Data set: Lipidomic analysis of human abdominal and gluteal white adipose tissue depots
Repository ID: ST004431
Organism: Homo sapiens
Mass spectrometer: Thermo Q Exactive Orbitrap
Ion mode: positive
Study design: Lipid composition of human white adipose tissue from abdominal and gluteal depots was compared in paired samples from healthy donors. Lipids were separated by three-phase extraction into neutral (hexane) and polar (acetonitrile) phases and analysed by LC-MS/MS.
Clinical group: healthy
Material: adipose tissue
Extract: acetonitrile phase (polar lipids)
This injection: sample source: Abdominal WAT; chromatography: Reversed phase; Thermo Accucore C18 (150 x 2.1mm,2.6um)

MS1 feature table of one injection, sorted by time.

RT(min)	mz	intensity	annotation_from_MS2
1.47	320.2075	9.7e5
1.52	294.2070	1.3e7	C17H28NO3+
1.52	322.2383	8.9e6
1.52	277.1805	1.7e6
1.52	365.1367	8.9e5
1.65	313.1440	6.7e6
1.65	346.3322	7.1e5
1.70	302.3059	1.1e7
1.70	358.2019	7.6e6	C21H28NO4+
1.70	335.1259	5.9e6
1.70	351.1000	3.4e6
1.70	288.2540	2.4e6	Lauryl diethanolamide, C16H33NO3 [M+H]+
1.70	616.1781	1.1e6	C27H28F2N7O6S+
1.70	256.3005	8.8e5
1.74	672.3872	1.9e6
1.83	258.2798	2.0e6
1.87	301.1416	1.4e7
1.87	279.1597	8.4e6	C16H23O4+
1.87	267.1726	6.5e6	C12H28O4P+
1.87	324.2175	3.5e6
1.87	317.1156	1.7e6
1.87	468.3908	8.4e5
1.92	318.3009	2.3e6
1.92	399.2516	2.2e6	C18H40O7P+
1.92	420.3846	2.0e6	C27H50NO2+
1.92	300.2905	8.2e5
2.14	332.3319	1.6e6	C23H42N [M]+
2.19	658.4079	7.8e5
2.19	288.2540	6.7e5	C16H34NO3+
2.23	678.4804	8.8e5
2.28	634.4541	1.8e6	Nonoxynol-9, C33H60O10 [M+NH4]+
2.32	590.4278	2.4e6
2.32	425.2156	1.1e6
2.32	403.2336	9.0e5
2.32	448.2917	7.0e5
2.37	544.3414	1.0e6	LPC 20:4, C28H50NO7P [M+H]+
2.37	666.5107	8.0e5
2.41	546.4015	2.5e6	C29H56NO8+
2.41	258.2433	1.9e6	C15H32NO2+
2.45	502.3751	3.0e6
2.45	502.2942	1.1e6
2.50	520.3413	3.2e6	LPC 18:2, C26H50NO7P [M+H]+
2.50	281.2958	2.8e6
2.50	326.3788	2.4e6	C22H48N [M]+
2.50	688.5223	9.0e5
2.50	368.2803	8.5e5	C21H38NO4+
2.54	458.3488	2.5e6
2.59	398.2336	2.1e6
2.59	414.3224	1.9e6
2.59	644.4960	1.3e6
2.59	423.3016	7.8e5
2.63	330.3373	3.3e6	C20H44NO2+
2.63	600.4696	1.7e6	C30H66NO10+
2.63	730.4655	9.3e5
2.63	284.3318	7.4e5
2.63	410.2911	7.0e5
2.63	478.2942	6.8e5
2.68	398.3275	1.6e6
2.68	370.2961	9.3e5	C21H40NO4+
2.68	343.2040	8.2e5	C18H32O4P+
2.68	396.3118	6.9e5
2.72	556.4434	2.1e6
2.72	353.2806	2.1e6	C20H37N2O3+
2.72	688.5224	8.8e5
2.72	375.2628	8.3e5
2.77	512.4171	2.4e6	C26H58NO8+
2.77	483.4533	9.8e5
2.81	448.4159	4.4e6	C29H54NO2+
2.86	746.4602	6.2e6
2.86	468.3906	4.2e6
2.86	751.4160	2.3e6
2.86	600.4694	1.9e6	C30H66NO10+
2.86	774.4913	1.3e6
2.86	767.3877	1.2e6
2.90	251.0473	7.9e5
2.95	730.4652	2.6e7
2.95	735.4203	1.1e7
2.95	424.3641	7.5e6	C22H50NO6+
2.95	758.4960	6.9e6
2.95	751.3935	5.5e6
2.95	402.3587	9.2e5
2.95	746.5637	8.7e5
2.99	512.4170	2.5e6	C26H58NO8+
3.04	702.5378	1.2e6	C35H76NO12+
3.13	658.5117	1.8e6	C33H72NO11+
3.13	516.3334	1.2e6
3.17	530.3489	1.8e7
3.17	502.3176	1.5e7	C29H44NO6+
3.17	485.2910	8.5e6	C29H41O6+
3.17	507.2729	2.7e6
3.17	614.4849	2.6e6
3.17	556.3453	2.4e6
3.17	523.2471	2.0e6
3.17	528.3141	1.1e6
3.22	570.4587	3.3e6	C29H64NO9+
3.22	558.4740	1.0e6	C32H64NO6+
3.26	496.3410	8.5e6	LPC 16:0, C24H50NO7P [M+H]+
3.26	336.3265	6.9e6	C22H42NO+
3.26	383.2048	6.0e6
3.26	376.3192	4.6e6
3.26	399.3953	3.5e6
3.26	380.3378	1.8e6
3.26	399.1789	9.0e5
3.26	363.3110	8.0e5
3.31	529.4003	3.6e7	C32H53N2O4+
3.35	526.4323	4.1e6
3.35	522.3562	2.8e6	LPC 18:1, C26H52NO7P [M+H]+
3.35	528.3942	2.2e6
3.35	551.3822	1.3e6
3.35	319.2847	1.1e6
3.35	336.3111	9.5e5
3.35	374.3033	7.6e5
3.40	482.4056	6.9e6
3.40	717.4093	6.6e6
3.40	740.4831	3.9e6
3.40	352.3211	3.0e6
3.40	733.3825	2.2e6
3.40	376.2698	7.2e5	C19H38NO6+
3.40	397.3791	6.8e5
3.44	714.4697	1.4e9
3.44	719.4239	1.6e8
3.44	742.4998	1.3e8
3.44	735.3976	5.8e7
3.44	712.4542	2.1e7
3.44	473.1924	2.1e7
3.44	307.1290	1.7e7
3.44	728.4840	1.1e7
3.44	529.2550	8.0e6
3.44	585.3176	7.3e6
3.44	259.1692	2.8e6
3.44	325.1395	1.3e6
3.44	787.4110	1.2e6
3.44	741.4032	8.5e5
3.44	804.4023	8.1e5
3.44	770.5301	6.9e5
3.48	487.3529	1.7e6
3.48	742.5686	9.1e5
3.48	756.5170	8.0e5
3.48	275.2584	7.7e5
3.48	362.3419	7.4e5
3.53	438.3794	1.3e7
3.53	674.4636	2.1e6
3.53	758.4953	1.1e6
3.53	484.4370	9.0e5	C29H58NO4+
3.53	480.3093	7.1e5	LPE 18:1, C23H46NO7P [M+H]+
3.57	654.3329	7.3e6
3.57	730.4631	3.4e6
3.57	682.3640	3.0e6
3.57	637.3060	2.0e6
3.57	377.3268	8.5e5
3.57	407.2844	7.7e5
3.62	394.3533	3.1e6	C21H48NO5+
3.62	315.2534	8.5e5	Dibutyl sebacate, C18H34O4 [M+H]+
3.62	672.5271	8.0e5
3.66	309.3269	5.9e6
3.71	480.3461	1.7e6	C24H51NO6P+
3.71	628.5009	1.0e6
3.75	485.3614	3.4e6
3.75	427.3583	1.9e6
3.75	508.4375	9.0e5
3.75	445.3687	8.4e5	C29H49O3+
3.80	584.4746	1.6e6
3.84	440.4109	2.0e7	C27H54NO3+
3.84	713.4626	1.6e6
3.84	718.4178	9.1e5
3.84	734.3912	6.9e5
3.89	358.3686	3.0e6
3.89	540.4483	2.3e6
3.89	438.2990	8.8e5	C21H45NO6P+
3.93	403.2941	1.4e7
3.93	426.3699	1.0e7
3.93	419.2679	2.2e6
3.98	381.3121	3.3e7	C22H41N2O3+
3.98	404.3009	1.8e7	C21H42NO6+
3.98	409.2568	5.8e6
3.98	432.3329	5.5e6
3.98	496.4220	4.1e6
3.98	271.1909	2.9e6	C15H27O4+
3.98	425.2309	2.1e6
3.98	511.4847	9.9e5
3.98	328.3580	7.1e5
4.07	452.3958	6.7e6
4.11	515.2913	2.4e6
4.11	744.4450	1.9e6
4.11	396.3846	9.7e5
4.11	259.1698	7.5e5
4.15	322.2724	1.7e6
4.20	300.2901	2.0e7	Palmitoylethanolamide, C18H37NO2 [M+H]+
4.20	408.3694	2.0e6
4.20	749.4002	1.2e6
4.20	430.3904	8.5e5
4.24	556.4951	1.2e6	C33H66NO5+
4.29	522.3416	1.6e6
4.33	554.1776	1.4e6
4.33	623.4543	7.4e5
4.38	383.2048	5.4e6
4.38	615.4537	4.1e6
4.38	601.4413	8.1e5
4.42	515.2912	3.4e6
4.42	532.3178	8.5e5
